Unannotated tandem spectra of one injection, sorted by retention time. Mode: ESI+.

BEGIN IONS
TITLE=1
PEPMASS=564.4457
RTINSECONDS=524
357.2831 14
359.2836 11
375.2513 7
423.3434 11
424.2819 7
428.4478 7
429.2844 19
440.2112 7
441.2479 28
477.2464 7
478.3938 12
479.3824 16
480.4021 7
481.3859 11
494.4785 7
495.4087 29
496.3300 75
497.4501 92
528.3679 7
529.4750 66
546.3599 100
547.3757 56
END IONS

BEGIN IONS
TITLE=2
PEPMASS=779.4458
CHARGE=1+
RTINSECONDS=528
513.3558 6
585.3602 9
619.4456 25
652.7300 9
653.3725 77
655.4356 7
693.4268 5
703.4346 7
710.4154 12
711.4128 17
719.6099 7
720.7518 18
721.4331 100
722.5515 7
723.4755 10
733.7244 6
734.6088 6
742.5533 5
743.5674 15
760.7596 43
761.5858 100
762.5774 6
END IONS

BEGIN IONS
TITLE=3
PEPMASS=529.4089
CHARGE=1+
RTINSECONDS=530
363.3656 2
381.3525 18
399.2907 3
405.2206 2
437.4153 77
455.4160 42
461.3793 3
469.3672 4
473.3539 5
493.3773 3
511.4337 100
END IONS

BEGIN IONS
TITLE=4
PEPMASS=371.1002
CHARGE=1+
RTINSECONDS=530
135.1161 2
147.0804 4
149.0446 5
179.0342 2
247.0958 10
259.0964 5
266.9989 100
268.9790 4
281.0504 11
285.0092 80
287.1247 2
299.0653 3
315.1584 13
339.0376 3
353.1724 4
355.0696 88
END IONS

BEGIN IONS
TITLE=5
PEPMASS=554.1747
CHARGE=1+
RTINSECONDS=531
135.1167 5
167.1064 4
221.0804 11
222.0831 4
274.1510 5
275.1270 4
277.1427 5
278.1458 5
285.1478 16
286.1508 17
303.1570 4
304.1624 6
332.1935 6
341.2063 5
342.2141 10
343.1897 18
344.1927 25
359.2228 5
360.2234 9
361.1999 74
362.2034 100
430.2687 6
END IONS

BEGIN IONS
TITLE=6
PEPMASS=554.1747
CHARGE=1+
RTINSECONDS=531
341.1808 3
342.2485 4
359.1722 8
360.1844 7
361.1534 15
362.1846 11
371.0403 3
417.2703 16
418.2492 17
429.2565 18
430.2374 27
467.3433 3
468.3368 4
483.2643 3
484.4073 6
485.3105 58
486.2832 100
498.2581 3
518.3635 3
535.4370 13
536.4108 20
537.3777 6
END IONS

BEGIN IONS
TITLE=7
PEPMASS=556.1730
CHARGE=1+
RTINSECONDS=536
341.3469 7
373.1893 5
432.3377 6
457.5422 12
475.4883 24
486.5043 6
487.4226 20
488.3737 22
489.4652 10
495.3456 21
496.4056 22
498.4280 6
499.3563 5
507.4490 61
511.4704 6
512.4886 7
520.5097 10
521.5240 34
537.4827 29
538.5097 55
539.4803 100
547.3157 5
END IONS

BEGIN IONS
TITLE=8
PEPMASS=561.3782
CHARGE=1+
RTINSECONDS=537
144.9565 16
176.9954 100
251.0114 10
487.3076 3
493.2716 6
505.2498 2
543.3786 13
END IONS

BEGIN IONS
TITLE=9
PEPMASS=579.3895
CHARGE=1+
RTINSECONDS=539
135.1167 8
235.0956 6
247.0959 58
249.1118 16
275.1272 7
287.1266 6
289.1428 9
296.2938 5
301.1430 12
303.1583 15
305.1743 6
307.1535 13
339.1955 8
341.1743 6
357.2038 16
359.1865 6
369.2050 100
375.1789 6
387.2155 58
423.2522 8
425.2665 6
511.3463 9
END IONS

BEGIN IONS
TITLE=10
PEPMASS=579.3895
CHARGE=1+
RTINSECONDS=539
303.1850 5
357.2633 6
369.1743 18
375.2007 6
387.1539 9
425.2402 13
427.1487 8
437.3607 4
439.3170 4
443.2600 13
455.2080 16
477.2863 8
493.2733 32
495.3341 4
509.2698 10
511.2430 100
521.2269 4
523.2830 6
535.3627 5
543.3701 8
560.5442 13
561.3679 90
END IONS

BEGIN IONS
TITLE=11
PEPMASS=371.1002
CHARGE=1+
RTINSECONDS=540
109.1014 4
135.1161 5
149.0443 8
233.0806 4
235.0949 5
247.0960 62
249.1115 4
251.0932 4
266.9986 100
268.9779 4
281.0510 12
285.0091 90
287.1269 5
299.0628 5
299.0897 3
303.1595 4
315.1583 31
315.1911 4
339.0396 4
353.1713 9
353.2393 5
355.0693 100
END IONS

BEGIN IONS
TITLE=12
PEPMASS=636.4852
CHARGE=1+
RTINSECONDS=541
442.3281 5
444.3423 9
481.4768 6
498.3758 10
499.3145 6
500.3668 19
512.3251 12
523.4485 6
550.4099 9
552.4434 5
560.4326 6
566.4126 6
567.3537 11
568.3727 51
578.4865 12
580.3361 7
600.4814 9
601.5120 5
617.8430 7
618.4681 100
619.4581 12
627.5553 11
END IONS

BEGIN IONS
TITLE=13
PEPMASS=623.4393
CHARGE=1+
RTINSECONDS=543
479.2873 6
497.3233 3
510.4106 7
547.4498 3
555.3315 6
563.5192 3
565.3494 100
565.9861 2
567.2956 5
587.4014 4
605.3781 40
606.5438 3
END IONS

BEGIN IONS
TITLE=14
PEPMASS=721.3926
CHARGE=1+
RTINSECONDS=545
513.2707 8
563.3230 3
569.3468 15
581.2889 24
583.3296 2
585.3165 23
597.2856 13
619.3832 49
635.3519 6
637.3938 16
651.6047 3
653.3381 100
654.1122 4
663.4529 4
664.8282 3
665.4817 18
685.3725 5
702.6915 11
703.5131 46
END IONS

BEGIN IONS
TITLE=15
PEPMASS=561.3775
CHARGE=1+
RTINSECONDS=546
144.9259 17
176.9577 100
250.9947 10
367.3605 3
487.4035 3
493.3510 5
505.3107 2
543.4413 11
END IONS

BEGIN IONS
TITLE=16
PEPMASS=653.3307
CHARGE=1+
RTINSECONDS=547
359.1808 8
461.0901 5
483.3944 5
506.2526 14
513.1990 28
517.3301 9
529.3521 10
533.3759 5
551.3604 11
565.4031 5
567.3898 8
569.3163 47
583.3710 6
584.3187 13
585.3221 100
595.3336 18
597.2315 35
617.4485 12
625.3301 11
634.5048 17
635.4324 90
636.5643 5
END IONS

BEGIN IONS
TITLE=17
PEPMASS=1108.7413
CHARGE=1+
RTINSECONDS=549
625.3575 7
643.4198 51
644.1120 5
661.4771 100
670.6547 3
679.4666 5
799.6097 16
830.1439 3
943.7955 9
951.5580 3
1022.6886 4
1024.8604 7
1039.7125 10
1040.6329 8
1050.9650 9
1064.6288 7
1071.3295 3
1072.9031 13
1076.8461 6
1078.9823 4
1090.7897 93
1091.5647 4
END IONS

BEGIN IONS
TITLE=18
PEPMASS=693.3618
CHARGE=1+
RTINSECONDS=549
499.2683 8
549.3198 6
553.3667 4
557.2910 11
567.3185 16
569.2931 21
591.4094 4
605.3324 89
607.3610 6
609.3821 5
619.1985 4
623.4218 6
624.6129 14
625.3599 100
634.8004 3
635.4747 18
637.2831 37
649.5472 3
657.5012 8
665.4686 3
674.6796 28
675.5140 73
END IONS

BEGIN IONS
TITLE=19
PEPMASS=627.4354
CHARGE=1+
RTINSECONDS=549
481.3863 2
487.2709 2
525.3348 2
543.4490 2
551.4709 2
555.4608 2
559.3823 5
567.6936 3
569.3900 100
570.0203 3
571.2403 5
581.4522 3
583.6831 2
591.5266 8
595.4944 2
599.4635 2
609.4416 65
610.5156 3
END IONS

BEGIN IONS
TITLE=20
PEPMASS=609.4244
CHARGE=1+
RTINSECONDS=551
95.0847 3
109.1009 4
131.0010 3
133.1010 4
135.1166 5
147.1168 3
159.1173 2
203.1789 3
277.1427 3
279.1984 3
295.1927 14
296.1975 3
323.2252 9
343.1856 3
353.2356 100
359.1812 4
405.1897 3
423.2518 5
577.3483 3
591.2590 3
591.3752 4
593.2158 3
END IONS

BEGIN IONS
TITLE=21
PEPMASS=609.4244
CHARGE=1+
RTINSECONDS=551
353.2099 12
405.2142 2
465.2823 3
483.3520 4
533.3745 3
540.4202 3
541.3578 7
549.5704 2
551.3372 100
552.1074 3
553.3212 3
573.4403 5
577.4214 5
590.5988 9
591.4457 38
592.3319 4
END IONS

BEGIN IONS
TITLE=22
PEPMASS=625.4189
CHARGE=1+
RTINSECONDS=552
168.0667 15
254.7775 14
263.0880 39
265.1062 21
266.1778 15
279.1216 63
295.1954 100
296.1992 23
333.1467 14
345.1658 29
346.9796 18
355.0106 15
431.1135 14
499.1973 39
547.7709 17
END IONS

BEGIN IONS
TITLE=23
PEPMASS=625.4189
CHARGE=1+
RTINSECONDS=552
295.1722 4
369.1622 5
489.2726 4
499.3538 9
501.3369 6
537.4218 7
549.3942 6
551.3720 5
555.2901 7
556.6642 5
557.3367 26
562.2092 6
565.5374 7
566.5190 10
567.3797 78
569.3032 35
581.3270 9
589.4037 11
593.3940 7
597.3483 6
606.5275 8
607.4182 100
END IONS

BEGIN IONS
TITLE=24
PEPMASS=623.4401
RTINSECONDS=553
367.3481 2
479.2765 5
497.3364 3
507.4341 2
510.4671 2
547.4545 3
555.3183 6
565.3674 100
567.2925 4
579.5081 3
587.4257 3
605.4010 24
END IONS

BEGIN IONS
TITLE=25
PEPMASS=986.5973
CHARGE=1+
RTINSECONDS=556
483.2941 43
661.1940 4
782.7462 4
849.6201 4
856.8341 4
860.8378 4
902.6702 4
910.7655 10
917.7198 5
918.6090 13
928.7134 14
930.6320 5
932.5743 4
933.6304 5
941.7715 5
942.7203 7
950.4880 21
951.6550 17
954.7449 13
967.9844 24
968.7051 100
969.6514 29
END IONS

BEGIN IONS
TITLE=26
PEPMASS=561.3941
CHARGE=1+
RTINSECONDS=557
144.9543 5
176.9758 27
251.0817 3
303.0812 20
317.2006 4
357.1975 4
359.2041 4
369.1628 12
371.1753 5
407.3071 3
423.2661 6
425.2626 32
427.2672 8
437.2567 13
475.1772 4
491.2803 7
493.2673 100
505.2993 6
525.4363 3
542.3922 5
543.4049 33
544.4511 2
END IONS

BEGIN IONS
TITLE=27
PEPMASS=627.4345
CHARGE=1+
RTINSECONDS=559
283.2203 6
284.2279 6
371.2873 3
421.3971 3
496.3849 3
503.3873 5
513.3519 2
514.3582 4
543.4146 2
557.3824 2
559.3868 8
567.4399 3
569.4200 19
571.3539 7
581.4269 5
582.4423 2
583.4377 4
591.4188 10
595.3918 3
599.3920 3
609.4052 100
610.4600 36
END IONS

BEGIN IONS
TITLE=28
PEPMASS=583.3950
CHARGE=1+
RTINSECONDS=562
361.2244 5
362.2561 5
363.3211 4
379.2492 7
380.3054 9
444.3255 6
460.4189 6
481.3647 8
482.3638 17
498.4872 11
499.3742 14
500.4015 7
515.4183 11
516.3711 33
527.4438 4
528.4006 9
548.4510 8
549.5256 4
552.3521 4
565.4846 37
566.4854 100
567.4258 35
END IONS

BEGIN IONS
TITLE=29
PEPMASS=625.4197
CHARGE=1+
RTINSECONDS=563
347.2159 6
369.2957 4
489.3619 5
499.2351 6
501.3501 5
511.5063 5
512.4708 14
523.5076 4
526.5292 5
541.3337 5
556.5103 4
557.4330 17
566.7244 7
567.4760 52
569.3743 11
579.4535 4
589.4517 12
593.4913 4
597.3843 8
606.5217 9
607.4590 100
608.4587 6
END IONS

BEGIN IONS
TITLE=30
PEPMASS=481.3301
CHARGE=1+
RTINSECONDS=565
273.1246 10
289.1308 7
291.1719 2
341.2485 2
345.2099 13
357.2208 20
395.3338 2
397.2896 3
411.3232 7
413.2738 100
425.2347 6
445.3778 2
462.4149 3
463.3903 26
END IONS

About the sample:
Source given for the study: soil microbial community
MS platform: LTQ Orbitrap Velos Pro
Preparation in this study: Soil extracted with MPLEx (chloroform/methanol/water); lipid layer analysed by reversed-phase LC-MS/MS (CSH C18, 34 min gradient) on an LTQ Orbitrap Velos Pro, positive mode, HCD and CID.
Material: arid grassland soil
Treatment: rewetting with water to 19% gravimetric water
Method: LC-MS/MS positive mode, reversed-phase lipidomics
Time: 10 min after wet-up
Study: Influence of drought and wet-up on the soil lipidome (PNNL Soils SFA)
